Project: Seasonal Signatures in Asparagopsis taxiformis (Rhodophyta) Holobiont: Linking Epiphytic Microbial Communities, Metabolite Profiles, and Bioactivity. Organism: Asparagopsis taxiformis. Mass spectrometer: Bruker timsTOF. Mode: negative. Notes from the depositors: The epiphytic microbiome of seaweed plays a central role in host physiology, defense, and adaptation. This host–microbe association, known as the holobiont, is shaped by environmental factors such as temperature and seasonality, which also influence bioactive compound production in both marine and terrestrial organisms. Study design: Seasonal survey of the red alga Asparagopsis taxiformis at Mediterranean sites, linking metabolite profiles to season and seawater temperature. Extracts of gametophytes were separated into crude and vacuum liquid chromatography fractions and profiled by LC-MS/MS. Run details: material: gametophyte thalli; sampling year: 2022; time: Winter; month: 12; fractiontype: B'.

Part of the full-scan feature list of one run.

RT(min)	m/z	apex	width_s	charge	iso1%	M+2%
10.59	616.2853	1.9e3	7	-	-	-
10.59	669.4100	1.6e3	37	-	-	-
10.59	951.5819	1.6e3	9	-	-	-
10.59	236.1060	1.4e3	56	-	-	-
10.62	975.6272	3.4e3	15	1	62	-
10.62	735.4818	2.9e3	9	-	-	-
10.62	915.6054	2.2e3	15	-	-	-
10.65	509.4581	1.9e3	13	-	-	-
10.65	570.5105	1.7e3	8	-	-	-
10.65	274.8213	1.5e3	48	-	-	-
10.68	691.5808	3.1e3	66	-	-	-
10.68	665.4910	2.6e3	43	-	-	-
10.68	523.3932	2.6e3	85	-	-	-
10.72	141.0172	3.2e3	42	-	-	-
10.72	409.3114	3.1e3	8	-	-	-
10.72	713.5763	2.8e3	8	-	-	-
10.72	363.1852	1.8e3	93	-	-	-
10.72	198.8402	1.5e3	28	-	-	-
10.72	729.5539	1.4e3	15	-	-	-
10.72	929.6198	1.2e3	11	-	-	-
10.75	479.3053	2.8e3	69	-	-	-
10.75	561.4384	2.4e3	58	-	-	-
10.75	591.4637	2.2e3	37	-	-	-
10.75	608.4896	2.2e3	8	-	-	-
10.75	633.2876	1.9e3	90	-	-	-
10.75	539.3920	1.7e3	26	-	-	-
10.75	343.2676	1.6e3	41	-	-	-
10.75	276.8196	1.4e3	43	-	-	-
10.75	523.3384	1.3e3	24	-	-	-
10.78	423.4209	2.1e3	49	-	-	-
10.78	598.4607	2.0e3	9	-	-	-
10.78	499.3423	2.0e3	17	-	-	-
10.78	529.4628	2.0e3	25	-	-	-
10.78	769.5467	1.9e3	17	-	-	-
10.78	582.3590	1.7e3	70	-	-	-
10.78	199.1707	1.6e3	50	-	-	-
10.78	531.3730	1.6e3	53	-	-	-
10.78	605.4470	1.3e3	33	-	-	-
10.78	749.5436	1.3e3	21	-	-	-
10.78	671.2973	1.2e3	11	-	-	-
10.81	684.2936	2.6e3	32	-	-	-
10.81	659.4886	2.4e3	15	-	-	-
10.81	625.5053	2.4e3	28	-	-	-
10.81	611.4898	2.1e3	21	-	-	-
10.81	738.4725	1.9e3	47	-	-	-
10.81	129.0558	1.7e3	58	-	-	-
10.81	680.4786	1.5e3	25	-	-	-
10.84	621.4777	3.5e3	26	-	-	-
10.84	479.1759	3.3e3	8	-	-	-
10.84	477.1787	2.5e3	8	-	-	-
10.84	760.6201	2.4e3	58	-	-	-
10.84	763.4983	2.3e3	9	-	-	-
10.84	673.5054	1.9e3	15	-	-	-
10.84	171.1028	1.7e3	74	-	-	-
10.84	325.1848	1.5e3	33	-	-	-
10.84	756.5306	1.4e3	17	-	-	-
10.87	501.4152	3.6e3	59	1	40	-
10.87	357.3198	3.0e3	40	-	-	-
10.87	735.5276	2.7e3	51	1	61	-
10.87	763.5795	2.6e3	66	-	-	-
10.87	174.0775	2.1e3	37	-	-	-
10.87	599.3698	1.9e3	33	-	-	-
10.87	669.6046	1.8e3	30	-	-	-
10.87	365.2189	1.7e3	42	-	-	-
10.87	171.1391	1.6e3	46	-	-	-
10.90	702.5451	3.3e3	37	1	48	-
10.90	539.3267	3.0e3	61	1	41	-
10.90	719.5507	2.8e3	22	1	52	-
10.90	765.5556	2.1e3	20	-	-	-
10.90	696.6157	2.1e3	9	-	-	-
10.90	290.7760	1.8e3	33	-	-	-
10.90	773.6329	1.7e3	42	-	-	-
10.90	114.9345	1.5e3	28	-	-	-
10.90	433.2635	1.5e3	23	-	-	-
10.90	717.4368	1.4e3	8	-	-	-
10.90	527.4477	1.4e3	11	-	-	-
10.94	638.2878	3.4e3	15	-	-	-
10.94	737.4712	3.2e3	46	-	-	-
10.94	898.5630	2.3e3	26	-	-	-
10.94	745.3902	2.2e3	9	-	-	-
10.94	747.3906	2.2e3	8	-	-	-
10.94	521.1279	2.1e3	9	-	-	-
10.94	446.2421	2.0e3	35	-	-	-
10.94	757.5264	1.7e3	13	-	-	-
10.94	353.3436	1.6e3	9	-	-	-
10.94	799.5544	1.6e3	11	-	-	-
10.94	747.5441	1.5e3	35	-	-	-
10.94	655.5524	1.5e3	28	-	-	-
10.94	713.4290	1.3e3	9	-	-	-
10.94	697.4078	1.3e3	9	-	-	-
10.94	625.4000	1.1e3	19	-	-	-
10.97	723.4978	3.7e3	28	1	43	-
10.97	160.8430	3.6e3	11	-	-	-
10.97	485.2718	3.5e3	59	-	-	-
10.97	403.3252	3.4e3	82	-	-	-
10.97	523.1263	3.3e3	9	-	-	-
10.97	721.4983	3.1e3	28	1	47	-
10.97	299.0449	2.8e3	79	-	-	-
10.97	497.3287	2.8e3	17	-	-	-
10.97	443.1422	2.8e3	63	-	-	-
10.97	555.3099	2.6e3	64	-	-	-
10.97	755.5287	2.5e3	34	-	-	-
10.97	657.3349	2.4e3	48	1	52	-
10.97	647.3064	2.4e3	44	-	-	-
10.97	717.6082	2.4e3	64	1	68	-
10.97	731.4384	2.3e3	31	1	61	60
10.97	585.3605	2.3e3	75	-	-	-
10.97	383.1750	2.2e3	97	-	-	-
10.97	845.6365	2.2e3	51	1	74	-
10.97	553.3120	2.2e3	59	-	-	-
10.97	311.1178	2.0e3	81	-	-	-
10.97	487.2693	1.6e3	44	-	-	-
10.97	797.5570	1.5e3	13	-	-	-
10.97	683.5826	1.5e3	33	-	-	-
10.97	601.3562	1.4e3	21	-	-	-
10.97	860.4579	1.3e3	17	-	-	-
10.97	511.2602	1.3e3	42	-	-	-
10.97	311.1692	1.3e3	22	-	-	-
10.97	666.3032	1.2e3	8	-	-	-
10.97	480.3076	1.2e3	28	-	-	-
11.00	874.5198	3.4e3	24	1	57	48
11.00	537.3935	3.3e3	42	-	-	-
11.00	548.4248	3.0e3	69	-	-	-
11.00	515.2821	2.8e3	53	-	-	-
11.00	100.9337	2.6e3	125	-	-	-
11.00	680.6199	2.2e3	71	-	-	-
11.00	681.4925	2.2e3	17	-	-	-
11.00	455.2714	2.0e3	66	-	-	-
11.00	103.0039	1.9e3	21	-	-	-
11.00	746.3469	1.9e3	16	-	-	-
11.00	615.3625	1.8e3	52	-	-	-
11.00	717.5739	1.7e3	37	-	-	-
11.00	517.2808	1.6e3	28	-	-	-
11.00	631.2895	1.6e3	54	-	-	-
11.00	755.4258	1.6e3	25	-	-	-
11.00	421.1491	1.5e3	84	-	-	-
11.00	735.3140	1.5e3	13	-	-	-
11.00	691.4831	1.4e3	11	-	-	-
11.00	554.3634	1.4e3	21	-	-	-
11.03	598.3704	3.2e3	54	-	-	-
11.03	705.4748	2.4e3	11	-	-	-
11.03	611.3841	2.4e3	56	-	-	-
11.03	857.4653	2.1e3	9	-	-	-
11.03	121.0297	2.1e3	48	-	-	-
11.03	855.4624	1.8e3	8	-	-	-
11.03	718.5858	1.7e3	22	-	-	-
11.03	712.2627	1.7e3	9	-	-	-
11.03	425.1857	1.6e3	37	-	-	-
11.03	253.0936	1.5e3	35	-	-	-
11.03	569.2823	1.4e3	15	-	-	-
11.06	525.3109	3.7e3	71	1	48	-
11.06	580.3048	3.6e3	9	-	-	-
11.06	352.2861	3.5e3	9	-	-	-
11.06	221.0675	3.5e3	76	-	-	-
11.06	732.3311	2.3e3	18	-	-	-
11.06	187.8773	1.8e3	40	-	-	-
11.06	196.8430	1.7e3	56	-	-	-
11.06	237.0987	1.7e3	49	-	-	-
11.09	555.2672	2.8e3	105	-	-	-
11.09	437.4366	2.6e3	40	-	-	-
11.09	614.3587	2.6e3	71	-	-	-
11.09	885.5523	1.9e3	26	1	66	-
11.09	669.5678	1.9e3	48	-	-	-
11.09	764.5797	1.3e3	27	-	-	-
11.12	581.5270	2.5e3	17	-	-	-
11.12	726.6260	2.1e3	31	-	-	-
11.12	702.3054	1.8e3	17	-	-	-
11.12	591.4313	1.5e3	43	-	-	-
11.15	127.0014	3.7e3	49	-	-	-
11.15	163.0769	3.5e3	11	-	-	-
11.15	692.2651	3.3e3	12	-	-	-
11.15	242.7905	3.3e3	7	-	-	-
11.15	983.4166	2.1e3	8	1	51	-
11.15	144.9649	1.9e3	228	-	-	-
11.15	835.4954	1.8e3	11	-	-	-
11.15	883.4800	1.7e3	16	-	-	-
11.15	130.9443	1.5e3	16	-	-	-
11.18	872.5445	2.2e3	20	1	53	-
11.18	1012.5594	1.9e3	13	-	-	-
11.18	1026.5744	1.3e3	8	-	-	-
11.21	837.4944	1.7e3	22	-	-	-
11.23	102.9570	1.4e3	21	-	-	-
11.26	411.1700	1.9e3	94	-	-	-
11.26	818.5658	1.9e3	16	-	-	-
11.28	507.3696	2.5e3	13	-	-	-
11.38	708.2532	1.8e3	7	-	-	-
11.41	405.0367	3.2e3	12	-	-	-
11.41	298.2400	3.1e3	5	-	-	-
11.41	556.3026	2.9e3	12	-	-	-
11.41	666.3024	2.2e3	10	-	-	-
11.41	703.2995	2.1e3	10	-	-	-
11.41	456.2707	1.8e3	9	-	-	-
11.41	536.2953	1.7e3	9	-	-	-
11.41	305.0038	1.7e3	9	-	-	-
11.43	379.3588	3.5e3	13	-	-	-
11.43	680.3177	2.5e3	9	-	-	-
11.43	332.2978	2.0e3	11	-	-	-
11.43	351.0085	1.2e3	7	-	-	-
11.48	430.1620	2.6e3	7	-	-	-
11.48	491.3739	2.2e3	7	-	-	-
11.50	445.3691	2.3e3	5	-	-	-
11.50	505.3905	2.1e3	4	-	-	-
11.52	497.3401	3.4e3	8	-	-	-
11.52	674.2879	1.6e3	9	-	-	-
11.60	316.8898	2.2e3	16	-	-	-
11.62	234.9208	2.6e3	16	-	-	-
11.62	314.8936	1.8e3	17	-	-	-
11.62	290.9035	1.5e3	12	-	-	-
11.64	174.9539	2.2e3	15	-	-	-
11.65	239.9119	3.0e3	12	-	-	-
11.65	156.9433	2.0e3	14	-	-	-
11.67	184.8637	2.2e3	21	-	-	-
11.67	298.8789	2.2e3	11	-	-	-
11.67	300.8754	1.7e3	5	-	-	-
11.67	254.9271	1.5e3	10	-	-	-
11.67	256.9223	1.3e3	7	-	-	-
11.67	336.8507	1.1e3	6	-	-	-
11.69	176.9495	3.7e3	20	-	-	-
11.69	320.8815	2.3e3	8	-	-	-
11.69	380.8484	2.0e3	5	-	-	-
11.69	136.8919	1.7e3	14	-	-	-
11.69	382.8409	1.7e3	10	-	-	-
11.69	525.2112	1.5e3	6	-	-	-
11.69	384.8353	1.2e3	6	-	-	-
11.71	374.8605	2.4e3	13	-	-	-
11.71	200.8923	1.3e3	8	-	-	-
11.72	180.9407	3.1e3	13	-	-	-
11.72	158.9388	2.1e3	13	-	-	-
11.72	118.9246	2.1e3	8	-	-	-
11.74	276.8749	3.5e3	11	-	-	-
11.74	718.5965	1.0e3	6	-	-	-
11.76	100.9678	2.1e3	12	-	-	-
11.79	134.9733	2.5e3	63	-	-	-
11.79	156.9552	1.7e3	14	-	-	-
11.81	304.8585	1.8e3	5	-	-	-
11.86	180.9263	2.4e3	22	-	-	-
11.86	354.8598	2.2e3	21	-	-	-
11.86	119.9471	2.0e3	17	-	-	-
11.86	368.8369	1.4e3	9	-	-	-
11.90	120.9489	2.2e3	15	-	-	-
11.90	288.8886	2.0e3	17	-	-	-
11.90	410.8234	1.6e3	7	-	-	-
11.92	458.8280	2.8e3	51	-	-	-
11.92	116.9726	2.4e3	34	-	-	-
11.92	498.8203	1.6e3	12	-	-	-
11.94	248.8957	1.8e3	20	-	-	-
11.94	188.9056	1.6e3	30	-	-	-
12.01	145.9712	1.5e3	21	-	-	-
12.01	450.8339	1.4e3	21	-	-	-
12.03	246.9429	2.3e3	47	-	-	-
12.05	562.8010	2.6e3	36	-	-	-
12.05	668.7695	1.7e3	29	-	-	-
12.05	162.8940	1.5e3	6	-	-	-
12.07	580.8136	2.3e3	37	-	-	-
12.09	840.6997	2.1e3	32	-	-	-
12.09	726.7498	2.1e3	23	-	-	-
12.09	758.7529	1.7e3	20	-	-	-
12.09	425.8493	1.6e3	34	-	-	-
12.09	196.9041	1.3e3	18	-	-	-
12.09	852.7159	1.2e3	12	-	-	-
12.11	114.9344	2.8e3	43	-	-	-
12.11	166.9577	2.2e3	55	-	-	-
12.11	746.7467	2.0e3	20	1	60	-
12.11	626.7925	1.9e3	21	-	-	-
12.11	646.7875	1.9e3	29	-	-	-
12.11	556.7996	1.7e3	42	-	-	-
12.11	328.8903	1.6e3	26	-	-	-
12.13	428.8571	2.4e3	37	-	-	-
12.13	734.7370	2.0e3	28	-	-	-
12.13	362.8908	1.6e3	16	-	-	-
12.15	587.8005	3.1e3	26	-	-	-
12.15	414.8658	1.9e3	15	-	-	-
12.15	351.8915	1.6e3	23	-	-	-
12.15	760.7483	1.2e3	7	-	-	-
12.15	303.9095	1.1e3	13	-	-	-
12.17	771.7439	2.2e3	20	-	-	-
12.17	381.8748	2.2e3	39	-	-	-
12.17	652.7899	1.9e3	26	-	-	-
12.17	694.7610	1.7e3	27	-	-	-
12.17	361.8835	1.6e3	17	-	-	-
12.17	662.7705	1.4e3	23	-	-	-
12.17	779.7312	1.4e3	17	-	-	-
12.17	637.7783	1.3e3	22	-	-	-
12.17	608.7930	1.2e3	26	-	-	-
12.17	799.7299	1.2e3	6	-	-	-
12.19	628.7722	2.7e3	30	-	-	-
12.19	573.8106	2.0e3	19	-	-	-
12.19	567.8031	2.0e3	18	-	-	-
12.19	520.8284	1.7e3	23	-	-	-
12.19	593.8077	1.7e3	15	-	-	-
12.19	335.9003	1.7e3	29	-	-	-
12.19	785.7347	1.5e3	10	-	-	-
12.19	602.7946	1.2e3	10	-	-	-
12.19	458.9108	1.1e3	10	-	-	-
12.20	620.7861	3.0e3	26	-	-	-
12.20	738.7589	2.9e3	18	-	-	-
12.20	673.7678	2.6e3	24	-	-	-
12.20	693.7648	2.4e3	22	-	-	-
12.20	732.7560	1.8e3	22	-	-	-
12.20	654.7862	1.7e3	14	-	-	-
12.20	368.3852	1.6e3	11	-	-	-
12.20	376.8888	1.5e3	5	-	-	-
12.20	526.8311	1.4e3	16	-	-	-
12.22	685.7773	3.3e3	21	-	-	-
12.22	930.6900	3.0e3	28	-	-	-
12.22	373.8860	2.7e3	35	-	-	-
12.22	540.8215	2.6e3	41	-	-	-
12.22	679.7739	2.2e3	24	-	-	-
12.22	482.8720	2.2e3	34	-	-	-
12.22	555.8102	1.6e3	18	-	-	-
12.22	322.8967	1.4e3	12	-	-	-
12.24	416.8998	3.1e3	38	-	-	-
12.24	355.8744	3.0e3	30	-	-	-
12.24	160.9497	2.0e3	45	-	-	-
12.24	401.3711	1.9e3	23	-	-	-
12.24	331.8951	1.6e3	19	-	-	-
12.24	118.9273	1.6e3	25	-	-	-
12.24	864.7162	1.2e3	12	-	-	-
12.25	434.8553	3.6e3	51	-	-	-
12.25	195.9062	3.0e3	61	-	-	-
12.25	270.9431	2.8e3	48	-	-	-
12.25	522.8072	2.6e3	38	-	-	-
12.25	470.8412	1.7e3	36	-	-	-
12.25	588.7973	1.5e3	22	-	-	-
12.27	368.8851	2.0e3	48	-	-	-
12.27	534.8186	1.7e3	37	-	-	-
12.27	584.7941	1.2e3	11	-	-	-
12.27	138.9109	1.1e3	8	-	-	-
12.29	690.7613	1.6e3	17	-	-	-
12.29	596.7863	1.6e3	35	-	-	-
12.29	629.7889	1.4e3	18	-	-	-
12.29	682.7721	1.4e3	15	-	-	-
12.29	630.7808	1.1e3	8	-	-	-
12.31	310.9357	3.1e3	47	-	-	-
12.31	474.8488	2.1e3	39	-	-	-
12.32	142.9964	1.8e3	48	-	-	-
12.32	178.9635	1.7e3	35	-	-	-
12.32	402.8695	1.6e3	36	-	-	-
12.34	429.8484	1.5e3	13	-	-	-
12.36	364.8765	2.1e3	55	-	-	-
12.36	244.8752	1.9e3	39	-	-	-
12.36	184.9683	1.5e3	24	-	-	-
12.36	576.8070	1.3e3	21	-	-	-
12.36	638.7728	1.3e3	13	-	-	-
12.37	246.9429	2.3e3	47	-	-	-
12.37	564.7929	1.9e3	47	-	-	-
12.37	176.8956	1.8e3	64	-	-	-
12.37	397.8613	1.4e3	7	-	-	-
12.39	476.8370	2.0e3	32	-	-	-
12.39	348.8888	1.5e3	32	-	-	-
12.39	376.8664	1.5e3	23	-	-	-
12.41	204.9710	2.2e3	80	-	-	-
12.41	449.8448	1.4e3	20	-	-	-
12.43	436.8436	2.8e3	38	-	-	-
12.43	670.7577	1.9e3	46	-	-	-
12.43	304.9016	1.8e3	32	-	-	-
12.44	396.8623	2.3e3	31	-	-	-
12.46	450.8380	1.6e3	12	-	-	-
12.50	404.8528	1.4e3	12	-	-	-
12.51	397.8607	1.7e3	12	-	-	-
12.53	330.8802	2.0e3	52	-	-	-
12.55	172.9585	1.1e3	8	-	-	-
12.58	370.8731	2.8e3	56	-	-	-
12.60	264.9089	2.9e3	75	-	-	-
12.60	344.8781	1.1e3	13	-	-	-
12.62	500.8155	1.4e3	21	-	-	-
12.63	446.8409	1.3e3	20	-	-	-
12.65	224.9162	2.9e3	71	-	-	-
12.77	417.8587	1.4e3	4	-	-	-
12.79	272.8838	2.4e3	71	-	-	-
12.79	452.8170	1.1e3	15	-	-	-
12.89	260.8928	1.6e3	46	-	-	-
12.89	158.9442	1.5e3	41	-	-	-
12.92	176.9360	2.0e3	35	-	-	-
12.92	456.8353	1.2e3	5	-	-	-
12.94	172.9580	1.4e3	18	-	-	-
12.94	255.2333	1.3e3	22	-	-	-
13.27	330.8795	1.4e3	28	-	-	-
13.27	158.9444	1.2e3	8	-	-	-
13.32	255.2333	1.5e3	12	-	-	-
13.32	452.8128	1.3e3	14	-	-	-
13.34	142.9964	1.7e3	46	-	-	-
13.40	217.0034	3.2e3	43	-	-	-
13.40	204.9710	1.8e3	43	-	-	-
13.47	425.8455	1.1e3	8	-	-	-
13.52	500.8158	2.3e3	38	-	-	-
13.52	291.8964	2.0e3	23	-	-	-
13.52	470.8380	1.2e3	5	-	-	-
13.54	436.8426	1.5e3	29	-	-	-
13.58	434.8466	2.6e3	40	-	-	-
13.58	347.8873	2.0e3	26	-	-	-
13.58	397.8613	1.5e3	10	-	-	-
13.58	246.9305	1.3e3	5	-	-	-
13.59	288.8877	2.5e3	54	-	-	-
13.59	310.9354	2.1e3	47	-	-	-
13.59	344.8786	2.0e3	33	-	-	-
13.61	367.8831	2.2e3	28	-	-	-
13.61	364.8748	1.9e3	37	-	-	-
13.61	416.9000	1.9e3	26	-	-	-
13.63	270.9431	2.1e3	60	-	-	-
